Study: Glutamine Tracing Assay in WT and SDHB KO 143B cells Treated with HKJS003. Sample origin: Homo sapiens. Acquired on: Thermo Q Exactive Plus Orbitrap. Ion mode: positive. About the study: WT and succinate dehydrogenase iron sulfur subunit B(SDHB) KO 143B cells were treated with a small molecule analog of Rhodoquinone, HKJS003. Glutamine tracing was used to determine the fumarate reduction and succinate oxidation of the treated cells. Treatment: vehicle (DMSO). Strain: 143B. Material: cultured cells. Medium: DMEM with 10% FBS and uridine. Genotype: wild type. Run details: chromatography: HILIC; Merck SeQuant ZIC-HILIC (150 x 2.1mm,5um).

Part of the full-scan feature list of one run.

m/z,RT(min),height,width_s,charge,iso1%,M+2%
820.621,2.04,1.5e5,13,1,74,-
770.568,2.04,1.3e5,14,1,73,-
87.176,2.04,1.3e5,13,-,-,-
338.342,2.04,9.7e4,10,-,-,-
860.616,2.04,9.6e4,9,-,-,-
733.590,2.04,9.3e4,10,-,-,-
702.507,2.04,8.3e4,7,-,-,-
728.523,2.04,8.2e4,12,-,-,-
121.102,2.04,6.9e4,14,-,-,-
119.086,2.04,6.4e4,17,-,-,-
86.952,2.04,6.2e4,7,-,-,-
84.507,2.04,6.0e4,10,-,-,-
690.508,2.04,5.7e4,7,-,-,-
774.598,2.06,3.2e5,19,1,43,-
836.615,2.06,2.9e5,14,1,54,-
84.621,2.06,2.9e5,12,-,-,-
690.543,2.06,2.4e5,12,1,54,-
87.511,2.06,2.2e5,12,-,-,-
449.349,2.06,2.2e5,10,-,-,-
776.580,2.06,1.9e5,12,1,46,-
418.244,2.06,1.5e5,7,-,-,-
710.551,2.06,1.4e5,13,-,-,-
505.412,2.06,1.3e5,10,-,-,-
84.732,2.06,1.0e5,16,-,-,-
113.060,2.06,1.0e5,22,-,-,-
304.176,2.06,9.6e4,13,-,-,-
796.583,2.06,9.3e4,16,-,-,-
125.000,2.06,8.3e4,16,-,-,-
391.342,2.06,8.0e4,9,-,-,-
81.617,2.06,8.0e4,9,-,-,-
81.171,2.06,7.6e4,9,-,-,-
78.280,2.06,6.9e4,10,-,-,-
82.732,2.06,6.1e4,12,-,-,-
78.504,2.06,6.0e4,7,-,-,-
79.953,2.06,5.2e4,6,-,-,-
800.579,2.06,4.6e4,6,-,-,-
718.539,2.08,3.7e5,13,1,50,-
171.138,2.08,1.8e5,10,-,-,-
720.552,2.08,1.7e5,14,1,45,-
82.956,2.08,1.5e5,19,-,-,-
246.152,2.08,1.5e5,9,-,-,-
81.393,2.08,1.3e5,14,-,-,-
79.841,2.08,1.2e5,13,-,-,-
87.398,2.08,1.0e5,16,-,-,-
415.211,2.08,7.7e4,6,-,-,-
308.280,2.08,7.6e4,6,-,-,-
140.011,2.08,7.1e4,12,-,-,-
291.253,2.08,6.8e4,6,-,-,-
732.584,2.11,1.8e5,13,-,-,-
800.616,2.11,1.4e5,17,1,53,-
432.238,2.11,1.3e5,10,-,-,-
243.183,2.11,1.2e5,9,-,-,-
277.201,2.11,9.4e4,10,-,-,-
692.523,2.11,8.1e4,9,-,-,-
404.207,2.11,7.1e4,7,-,-,-
83.067,2.11,6.4e4,13,-,-,-
436.400,2.11,6.2e4,9,-,-,-
664.528,2.11,6.1e4,9,-,-,-
729.591,2.11,5.9e4,9,-,-,-
367.132,2.13,2.3e5,9,-,-,-
345.275,2.13,1.7e5,7,-,-,-
387.180,2.13,1.4e5,10,-,-,-
331.227,2.13,1.3e5,9,-,-,-
373.237,2.13,9.5e4,12,-,-,-
78.286,2.13,4.7e4,7,-,-,-
675.544,2.16,3.5e5,13,1,38,19
361.237,2.16,1.3e5,12,-,-,-
343.227,2.16,1.2e5,10,-,-,-
78.175,2.16,1.0e5,12,-,-,-
634.481,2.16,8.9e4,10,-,-,-
526.315,2.16,7.8e4,10,-,-,-
98.985,2.16,7.4e4,25,-,-,-
123.117,2.16,5.0e4,17,-,-,-
228.196,2.18,2.8e5,19,-,-,-
689.559,2.18,1.3e5,16,-,-,-
733.592,2.18,8.7e4,10,-,-,-
212.118,2.18,8.5e4,75,-,-,-
424.306,2.18,6.4e4,6,-,-,-
111.081,2.18,5.1e4,17,-,-,-
269.165,2.20,2.8e5,10,1,25,-
272.132,2.20,1.9e5,7,-,-,-
482.325,2.20,1.4e5,13,-,-,-
524.299,2.20,1.1e5,10,-,-,-
813.684,2.23,1.7e5,19,-,-,-
550.387,2.23,1.6e5,9,-,-,-
480.309,2.23,1.5e5,9,-,-,-
506.361,2.23,8.3e4,7,-,-,-
466.330,2.23,8.3e4,13,-,-,-
599.320,2.23,7.6e4,9,-,-,-
288.290,2.23,7.4e4,20,-,-,-
97.065,2.23,6.5e4,26,-,-,-
307.111,2.25,2.6e5,7,-,-,-
221.154,2.25,2.2e5,10,-,-,-
366.148,2.25,1.8e5,7,-,-,-
408.195,2.25,1.7e5,7,-,-,-
189.069,2.25,1.6e5,7,-,-,-
426.358,2.25,1.5e5,10,-,-,-
436.355,2.25,1.5e5,9,-,-,-
123.081,2.25,1.3e5,16,-,-,-
544.339,2.25,1.2e5,9,-,-,-
611.185,2.25,1.2e5,130,-,-,-
142.032,2.25,1.1e5,6,-,-,-
438.169,2.25,1.1e5,6,-,-,-
369.352,2.25,9.6e4,26,-,-,-
233.154,2.25,9.1e4,16,-,-,-
546.355,2.25,8.7e4,6,-,-,-
612.183,2.25,8.3e4,114,-,-,-
438.298,2.25,8.3e4,10,-,-,-
508.342,2.25,7.9e4,12,-,-,-
81.070,2.25,5.3e4,13,-,-,-
434.339,2.28,3.0e5,9,1,24,-
373.062,2.28,2.9e5,7,1,16,-
508.377,2.28,2.8e5,12,1,36,-
400.342,2.28,2.3e5,10,1,38,-
480.345,2.28,2.0e5,12,1,22,-
251.185,2.28,1.5e5,7,-,-,-
317.189,2.28,1.4e5,6,-,-,-
422.174,2.28,1.0e5,9,-,-,-
510.357,2.28,9.7e4,10,-,-,-
251.164,2.28,7.5e4,16,-,-,-
454.293,2.28,7.3e4,7,-,-,-
169.978,2.28,6.0e4,158,-,-,-
117.066,2.28,5.7e4,192,-,-,-
494.324,2.30,2.9e5,12,1,32,-
536.166,2.30,1.5e5,74,1,41,-
500.353,2.30,9.2e4,9,-,-,-
814.688,2.30,8.1e4,22,-,-,-
518.322,2.30,7.6e4,7,-,-,-
408.324,2.30,7.2e4,9,-,-,-
220.170,2.30,5.6e4,194,-,-,-
185.129,2.30,5.5e4,16,-,-,-
200.165,2.30,4.4e4,25,-,-,-
520.336,2.32,9.9e4,12,-,-,-
371.327,2.35,2.1e5,10,-,-,-
230.248,2.35,2.0e5,10,-,-,-
120.081,2.35,1.2e5,16,-,-,-
274.274,2.35,1.1e5,12,-,-,-
303.174,2.35,9.2e4,6,-,-,-
372.310,2.35,8.3e4,6,-,-,-
564.359,2.35,7.0e4,9,-,-,-
272.258,2.35,6.7e4,17,-,-,-
272.107,2.35,4.6e4,6,-,-,-
244.191,2.37,2.6e5,7,-,-,-
180.102,2.37,2.2e5,17,-,-,-
468.309,2.37,1.7e5,9,-,-,-
298.274,2.37,1.4e5,14,-,-,-
287.081,2.37,1.1e5,9,-,-,-
198.185,2.37,6.8e4,9,-,-,-
576.466,2.37,5.1e4,136,-,-,-
432.281,2.40,2.0e5,7,-,-,-
476.307,2.40,1.6e5,12,-,-,-
188.143,2.40,6.3e4,15,-,-,-
280.264,2.40,5.0e4,9,-,-,-
538.164,2.40,5.0e4,39,-,-,-
336.311,2.40,4.0e4,145,-,-,-
286.274,2.40,3.9e4,12,-,-,-
166.134,2.40,3.8e4,30,-,-,-
209.013,2.40,3.2e4,10,-,-,-
155.154,2.42,3.0e5,6,-,-,-
167.154,2.42,2.3e5,9,-,-,-
240.232,2.42,1.6e5,9,-,-,-
146.118,2.42,9.2e4,10,-,-,-
246.243,2.42,8.0e4,7,-,-,-
150.128,2.42,6.6e4,135,-,-,-
144.175,2.42,5.0e4,107,-,-,-
164.074,2.42,4.8e4,7,-,-,-
118.090,2.42,4.6e4,30,-,-,-
155.082,2.42,4.3e4,17,-,-,-
81.070,2.42,3.6e4,38,-,-,-
388.254,2.44,2.9e5,7,-,-,-
202.217,2.44,6.3e4,6,-,-,-
265.112,2.44,5.9e4,7,-,-,-
185.201,2.44,4.8e4,16,-,-,-
182.118,2.44,3.7e4,17,-,-,-
344.228,2.47,3.3e5,9,-,-,-
219.113,2.47,1.9e5,9,-,-,-
202.086,2.47,1.7e5,10,-,-,-
245.186,2.47,8.9e4,7,-,-,-
327.201,2.47,6.8e4,6,-,-,-
316.285,2.47,5.7e4,6,-,-,-
230.175,2.47,5.1e4,20,-,-,-
214.180,2.47,3.8e4,15,-,-,-
300.202,2.49,3.2e5,7,-,-,-
283.175,2.49,2.5e5,7,-,-,-
610.185,2.49,1.9e5,140,-,-,-
184.061,2.49,1.2e5,7,-,-,-
130.154,2.49,9.4e4,29,-,-,-
265.130,2.49,6.2e4,7,-,-,-
186.149,2.49,4.9e4,152,-,-,-
538.390,2.49,4.3e4,12,-,-,-
190.032,2.49,4.3e4,12,-,-,-
112.095,2.49,4.2e4,12,-,-,-
358.234,2.49,4.1e4,13,-,-,-
114.055,2.49,4.1e4,62,-,-,-
176.074,2.52,2.5e5,6,-,-,-
284.197,2.52,1.8e5,13,-,-,-
196.097,2.52,1.5e5,7,-,-,-
231.170,2.52,1.3e5,6,-,-,-
302.305,2.52,1.3e5,12,-,-,-
256.175,2.52,1.2e5,6,-,-,-
